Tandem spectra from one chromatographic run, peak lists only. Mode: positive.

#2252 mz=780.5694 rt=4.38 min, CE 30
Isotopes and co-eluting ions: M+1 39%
59.919 = 22.0
85.866 = 23.8
91.008 = 21.0
92.101 = 29.4
92.106 = 25.1
118.123 = 100.0
277.179 = 23.9
388.053 = 21.5
535.493 = 24.2
741.969 = 26.4
750.698 = 24.4

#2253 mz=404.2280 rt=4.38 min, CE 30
56.939 = 51.6
74.063 = 53.4
87.955 = 63.5
88.113 = 100.0
91.118 = 61.4
115.124 = 60.2

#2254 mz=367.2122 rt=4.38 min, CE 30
68.060 = 56.8
73.047 = 52.5
92.102 = 100.0
153.853 = 49.6

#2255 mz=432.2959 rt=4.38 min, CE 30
58.026 = 22.5
76.009 = 23.6
88.113 = 100.0
216.157 = 23.4
249.142 = 26.8

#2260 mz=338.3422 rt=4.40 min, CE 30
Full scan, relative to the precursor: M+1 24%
55.055 = 27.4
57.071 = 40.4
66.076 = 33.4
69.071 = 74.1
71.086 = 57.5
81.071 = 62.7
83.086 = 100.0
92.101 = 99.1
95.086 = 58.3
97.065 = 42.2
97.102 = 78.0
148.131 = 34.3
303.304 = 41.3
338.341 = 77.8

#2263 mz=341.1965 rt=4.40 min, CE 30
57.071 = 59.7
69.071 = 81.7
71.087 = 59.7
97.065 = 72.9
109.102 = 75.3
111.045 = 63.3
121.101 = 100.0
123.081 = 84.6
173.097 = 76.5
203.228 = 76.7
306.893 = 78.1

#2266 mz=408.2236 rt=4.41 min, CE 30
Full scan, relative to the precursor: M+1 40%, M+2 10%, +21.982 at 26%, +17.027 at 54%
59.027 = 74.2
88.113 = 97.7
97.065 = 81.9
99.045 = 87.8
194.002 = 96.4
339.837 = 100.0
377.800 = 99.7

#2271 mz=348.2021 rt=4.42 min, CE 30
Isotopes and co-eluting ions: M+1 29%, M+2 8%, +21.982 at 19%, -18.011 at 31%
59.017 = 30.8
87.986 = 34.6
92.104 = 54.9
99.074 = 35.3
149.118 = 41.3
169.086 = 100.0
179.830 = 39.1

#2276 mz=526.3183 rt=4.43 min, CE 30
60.047 = 26.8
88.113 = 100.0
92.104 = 71.6
135.081 = 52.8
169.943 = 39.1
201.081 = 35.7
209.118 = 63.6
295.297 = 32.1
367.741 = 36.4

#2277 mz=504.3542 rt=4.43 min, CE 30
56.144 = 14.6
63.591 = 16.7
65.780 = 17.6
74.594 = 19.3
76.749 = 16.5
88.113 = 100.0
102.129 = 22.6
134.274 = 16.7
232.651 = 19.1

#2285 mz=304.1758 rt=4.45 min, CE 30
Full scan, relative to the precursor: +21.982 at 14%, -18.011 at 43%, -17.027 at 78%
55.897 = 52.0
92.104 = 100.0
99.045 = 54.3
127.076 = 67.7
146.906 = 58.0

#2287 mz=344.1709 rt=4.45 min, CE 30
57.002 = 60.0
92.101 = 100.0
115.858 = 71.0
135.932 = 71.0
163.116 = 69.5

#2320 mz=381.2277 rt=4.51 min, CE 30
92.103 = 100.0
94.998 = 43.2
95.086 = 66.6
109.101 = 50.7
123.117 = 59.7
174.806 = 49.2
254.169 = 51.4

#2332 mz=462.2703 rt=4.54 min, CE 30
88.113 = 100.0
124.070 = 28.9
258.125 = 36.5
269.047 = 31.0
282.981 = 47.5
326.014 = 37.0

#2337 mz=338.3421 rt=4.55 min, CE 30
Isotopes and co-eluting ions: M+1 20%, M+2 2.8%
57.071 = 60.5
69.071 = 45.0
71.086 = 33.4
83.086 = 46.6
92.100 = 73.2
95.086 = 28.2
97.102 = 89.6
105.862 = 35.3
109.101 = 50.7
111.081 = 38.0
135.118 = 43.8
237.017 = 30.5
303.306 = 40.6
321.315 = 44.1
338.342 = 100.0

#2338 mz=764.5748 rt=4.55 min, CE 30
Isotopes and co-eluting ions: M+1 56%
88.113 = 10.4
92.104 = 11.6
102.128 = 100.0
731.855 = 8.1

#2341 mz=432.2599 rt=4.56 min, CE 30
54.019 = 13.2
88.113 = 100.0
92.105 = 37.8
332.863 = 18.8
351.912 = 18.9

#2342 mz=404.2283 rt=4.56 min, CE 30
65.920 = 37.7
88.113 = 89.8
92.101 = 100.0
92.106 = 78.0
97.066 = 44.1
102.129 = 38.5
153.861 = 36.8
184.879 = 39.8

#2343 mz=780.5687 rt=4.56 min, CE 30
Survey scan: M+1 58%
54.573 = 17.1
60.479 = 15.4
62.593 = 16.0
84.756 = 15.9
118.123 = 100.0
283.069 = 26.9
297.985 = 19.3

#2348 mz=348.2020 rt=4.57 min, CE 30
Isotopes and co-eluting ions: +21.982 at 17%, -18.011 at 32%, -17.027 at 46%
97.066 = 32.1
99.044 = 24.8
116.986 = 25.8
169.086 = 100.0

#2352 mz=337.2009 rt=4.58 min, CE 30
50.026 = 46.3
57.071 = 44.8
69.071 = 55.6
92.105 = 100.0
95.117 = 47.6
97.102 = 81.9
97.900 = 51.3
109.101 = 63.4
111.080 = 60.0
309.355 = 57.6

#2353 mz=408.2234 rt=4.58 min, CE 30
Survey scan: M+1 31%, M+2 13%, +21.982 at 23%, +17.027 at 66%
92.101 = 66.0
92.105 = 100.0
97.065 = 80.5
113.992 = 75.5
135.036 = 60.1
159.948 = 59.5

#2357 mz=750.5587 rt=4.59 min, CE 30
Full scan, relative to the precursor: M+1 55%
88.113 = 100.0
92.105 = 9.6
108.040 = 4.2
169.811 = 4.7
194.897 = 5.0
366.747 = 5.1

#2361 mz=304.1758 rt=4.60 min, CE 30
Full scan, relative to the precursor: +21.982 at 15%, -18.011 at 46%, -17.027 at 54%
54.141 = 44.0
58.586 = 45.3
67.424 = 46.0
68.801 = 53.0
77.010 = 50.6
85.383 = 48.9
92.102 = 100.0
120.632 = 63.4
131.101 = 51.1
184.338 = 56.2

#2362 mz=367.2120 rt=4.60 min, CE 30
83.964 = 71.0
105.985 = 67.0
112.030 = 67.1
186.234 = 93.0
232.736 = 72.5
246.929 = 85.4
264.775 = 89.0
306.745 = 100.0

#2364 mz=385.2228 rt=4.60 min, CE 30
58.920 = 47.4
59.061 = 48.1
88.113 = 55.0
92.102 = 100.0
109.103 = 59.0
255.893 = 49.8
296.067 = 56.2

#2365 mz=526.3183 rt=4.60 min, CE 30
51.998 = 25.1
63.981 = 28.9
88.113 = 87.1
101.900 = 36.3
102.128 = 39.8
135.081 = 46.8
187.943 = 31.9
209.117 = 100.0
222.159 = 36.1
233.885 = 37.4
251.164 = 41.6
282.986 = 39.2
306.892 = 34.4
364.176 = 37.3

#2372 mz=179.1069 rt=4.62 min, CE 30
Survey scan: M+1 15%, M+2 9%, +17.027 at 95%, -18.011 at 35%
81.071 = 10.8
88.935 = 8.9
92.100 = 9.9
92.105 = 14.6
95.086 = 11.8
109.102 = 25.1
119.086 = 14.2
121.065 = 13.9
121.102 = 35.5
123.082 = 11.6
123.973 = 8.5
133.101 = 27.6
135.117 = 11.0
136.088 = 10.6
137.096 = 98.4
142.069 = 7.6
161.096 = 30.1
179.106 = 100.0

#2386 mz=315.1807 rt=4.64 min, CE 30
88.113 = 85.4
92.102 = 100.0
93.071 = 51.1
113.060 = 38.4
202.150 = 41.5
207.865 = 41.9

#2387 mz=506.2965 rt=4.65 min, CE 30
53.696 = 19.5
88.113 = 100.0
88.582 = 29.8
95.297 = 26.1
118.705 = 23.5
199.503 = 27.0
229.576 = 26.2
375.962 = 34.3

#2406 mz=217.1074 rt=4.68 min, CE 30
73.029 = 47.2
76.089 = 33.9
92.104 = 100.0
97.065 = 38.7
101.060 = 35.8
111.044 = 53.4
114.091 = 41.4
155.071 = 96.5
159.086 = 35.6
173.081 = 80.4
180.885 = 32.9
217.106 = 77.7

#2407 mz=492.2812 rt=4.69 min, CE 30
67.887 = 30.6
79.024 = 30.7
88.113 = 100.0
92.104 = 84.2
102.128 = 65.7

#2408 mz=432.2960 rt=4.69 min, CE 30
88.113 = 100.0
92.102 = 30.2
196.957 = 19.9
234.834 = 23.1
332.000 = 19.5
418.695 = 21.8

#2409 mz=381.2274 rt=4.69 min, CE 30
53.483 = 63.3
57.671 = 59.9
60.332 = 68.5
60.336 = 69.1
77.467 = 83.6
87.255 = 64.1
94.836 = 72.3
123.117 = 100.0

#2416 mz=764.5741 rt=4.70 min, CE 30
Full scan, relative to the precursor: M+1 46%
92.102 = 21.6
92.107 = 10.1
102.128 = 100.0
604.253 = 10.8
695.547 = 11.2

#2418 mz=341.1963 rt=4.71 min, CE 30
92.101 = 79.6
97.066 = 86.5
123.081 = 100.0
137.096 = 93.6

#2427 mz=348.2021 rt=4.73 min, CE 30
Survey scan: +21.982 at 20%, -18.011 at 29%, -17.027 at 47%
73.473 = 41.6
75.727 = 36.3
79.512 = 42.3
81.683 = 39.8
123.081 = 47.0
149.498 = 41.2
169.086 = 100.0
272.578 = 47.1

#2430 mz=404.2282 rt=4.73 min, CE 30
88.113 = 79.2
92.100 = 100.0
92.106 = 90.6
93.103 = 43.2
145.184 = 47.4
350.786 = 47.0
367.386 = 47.5

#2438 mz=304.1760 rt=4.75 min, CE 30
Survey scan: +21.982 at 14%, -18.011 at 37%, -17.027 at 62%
51.735 = 78.9
56.248 = 69.9
64.725 = 83.1
68.121 = 81.6
83.555 = 76.4
84.512 = 94.9
87.017 = 79.7
92.723 = 100.0
97.297 = 88.0
154.752 = 85.3
156.693 = 98.6
270.881 = 88.6

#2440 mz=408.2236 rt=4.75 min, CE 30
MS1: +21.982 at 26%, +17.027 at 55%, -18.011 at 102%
92.106 = 100.0
112.988 = 38.9
245.768 = 44.8
257.775 = 45.5
324.738 = 37.6

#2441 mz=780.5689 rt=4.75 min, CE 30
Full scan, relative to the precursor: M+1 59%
92.102 = 31.6
110.995 = 26.5
118.123 = 100.0
183.041 = 23.4
242.908 = 30.8
382.689 = 28.2
383.441 = 26.6
665.509 = 30.8

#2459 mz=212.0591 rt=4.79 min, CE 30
92.103 = 12.3
100.076 = 25.8
126.092 = 10.2
131.125 = 9.1
142.124 = 8.0
195.057 = 9.2
212.059 = 100.0

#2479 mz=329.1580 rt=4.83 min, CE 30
74.000 = 45.0
92.103 = 68.0
98.985 = 100.0
132.909 = 52.8
249.858 = 59.1

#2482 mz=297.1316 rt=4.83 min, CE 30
92.100 = 84.9
109.102 = 79.2
122.074 = 100.0
196.168 = 86.6
211.013 = 87.9

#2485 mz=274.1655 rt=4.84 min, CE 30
76.363 = 84.7
77.708 = 67.0
88.733 = 100.0
103.297 = 70.6
124.465 = 80.9
163.468 = 84.2
236.302 = 75.8

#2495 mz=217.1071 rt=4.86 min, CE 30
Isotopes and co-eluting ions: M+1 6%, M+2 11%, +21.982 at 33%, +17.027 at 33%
63.930 = 9.4
92.105 = 10.9
111.045 = 11.4
126.971 = 10.0
155.071 = 31.2
173.081 = 23.2
217.105 = 100.0

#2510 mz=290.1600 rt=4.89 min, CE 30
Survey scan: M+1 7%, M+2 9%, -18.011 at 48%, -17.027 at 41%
74.908 = 37.2
152.905 = 39.8
169.086 = 100.0

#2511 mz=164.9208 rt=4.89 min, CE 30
58.040 = 23.6
92.105 = 30.8
95.086 = 31.9
105.906 = 25.9
109.101 = 50.6
119.086 = 54.2
121.102 = 29.1
123.081 = 89.3
164.920 = 100.0

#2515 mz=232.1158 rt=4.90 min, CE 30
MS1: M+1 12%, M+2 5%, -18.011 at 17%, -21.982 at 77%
51.120 = 16.9
92.103 = 25.1
120.297 = 21.9
232.116 = 100.0

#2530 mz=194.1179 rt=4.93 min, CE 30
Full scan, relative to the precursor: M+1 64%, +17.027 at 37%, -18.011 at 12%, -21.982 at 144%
90.958 = 10.7
134.096 = 11.8
135.044 = 17.2
176.108 = 15.3
194.117 = 100.0

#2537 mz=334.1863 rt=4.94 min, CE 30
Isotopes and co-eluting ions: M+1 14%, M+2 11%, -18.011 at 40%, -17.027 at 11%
92.105 = 100.0
135.081 = 74.0
135.093 = 63.4
136.027 = 70.0
236.799 = 69.9
267.930 = 71.3
329.772 = 62.5

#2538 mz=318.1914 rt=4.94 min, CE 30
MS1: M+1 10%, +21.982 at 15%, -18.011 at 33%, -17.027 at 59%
54.143 = 51.3
57.330 = 53.9
75.090 = 60.5
92.103 = 100.0
114.314 = 61.3
243.151 = 67.6

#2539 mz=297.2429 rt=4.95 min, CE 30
53.170 = 92.1
53.173 = 100.0
56.339 = 91.3
57.798 = 84.9
58.279 = 91.2
62.624 = 77.5
64.197 = 89.1
67.411 = 87.3
109.609 = 92.8
119.727 = 82.6
159.367 = 95.5

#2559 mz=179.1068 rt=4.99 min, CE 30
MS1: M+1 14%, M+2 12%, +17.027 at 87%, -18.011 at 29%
95.086 = 46.8
121.065 = 61.8
133.102 = 44.5
137.096 = 100.0
179.106 = 65.3

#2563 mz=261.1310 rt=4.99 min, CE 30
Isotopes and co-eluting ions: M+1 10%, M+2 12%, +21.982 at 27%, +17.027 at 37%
73.200 = 26.7
85.461 = 28.4
183.547 = 29.9
250.973 = 29.8
261.131 = 100.0

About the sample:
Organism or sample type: Homo sapiens
Mass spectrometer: Thermo Q Exactive Orbitrap
Extract: methanol
Material: melanoma cells
Method: positive ion mode, C18 reversed phase
Strain: A375
Sample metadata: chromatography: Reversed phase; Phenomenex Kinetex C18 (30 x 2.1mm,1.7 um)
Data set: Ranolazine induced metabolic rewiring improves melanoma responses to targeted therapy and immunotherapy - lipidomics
